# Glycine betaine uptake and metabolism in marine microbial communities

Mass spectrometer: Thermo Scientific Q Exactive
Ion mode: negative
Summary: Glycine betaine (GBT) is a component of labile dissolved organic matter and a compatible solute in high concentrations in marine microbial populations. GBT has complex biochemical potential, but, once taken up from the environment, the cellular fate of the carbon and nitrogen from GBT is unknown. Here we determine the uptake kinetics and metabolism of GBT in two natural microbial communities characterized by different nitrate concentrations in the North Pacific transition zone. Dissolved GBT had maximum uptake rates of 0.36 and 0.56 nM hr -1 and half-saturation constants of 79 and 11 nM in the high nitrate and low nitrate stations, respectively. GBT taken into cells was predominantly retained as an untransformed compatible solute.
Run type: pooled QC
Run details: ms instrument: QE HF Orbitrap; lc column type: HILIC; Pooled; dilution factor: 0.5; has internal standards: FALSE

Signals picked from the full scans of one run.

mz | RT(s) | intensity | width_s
72.0079 | 5 | 5.2e5 | 18
100.0393 | 5 | 4.5e5 | 4
87.0076 | 5 | 3.8e5 | 17
74.0235 | 5 | 3.6e5 | 5
72.9919 | 5 | 2.7e5 | 4
154.0614 | 5 | 1.9e5 | 3
91.0209 | 7 | 5.4e5 | 7
115.0026 | 7 | 3.9e5 | 16
84.9895 | 7 | 3.4e5 | 6
112.9845 | 7 | 3.3e5 | 10
88.0029 | 7 | 2.9e5 | 6
93.0334 | 8 | 5.8e5 | 20
640.7807 | 8 | 4.9e5 | 9
73.0283 | 8 | 4.8e5 | 34
182.9308 | 8 | 3.9e5 | 17
228.2045 | 8 | 2.6e5 | 4
71.0127 | 8 | 2.2e5 | 10
734.7364 | 9 | 4.5e5 | 11
210.0591 | 9 | 4.4e5 | 11
746.7468 | 9 | 3.5e5 | 9
799.7287 | 9 | 3.3e5 | 11
60.9666 | 9 | 3.2e5 | 6
246.9041 | 9 | 2.3e5 | 9
115.0390 | 9 | 1.5e5 | 7
840.7001 | 10 | 6.3e5 | 9
185.9755 | 10 | 5.1e5 | 22
866.7169 | 10 | 2.0e5 | 8
356.3750 | 10 | 1.9e5 | 14
206.9112 | 10 | 1.5e5 | 10
65.0134 | 11 | 5.6e5 | 5
103.0267 | 11 | 2.9e5 | 26
87.0440 | 11 | 2.8e5 | 18
375.8555 | 11 | 2.0e5 | 10
241.9216 | 11 | 1.5e5 | 13
112.9981 | 12 | 3.0e5 | 13
228.1995 | 12 | 2.7e5 | 5
139.9746 | 12 | 1.7e5 | 14
418.8416 | 12 | 1.6e5 | 7
352.8683 | 12 | 1.6e5 | 5
99.9246 | 13 | 4.7e5 | 12
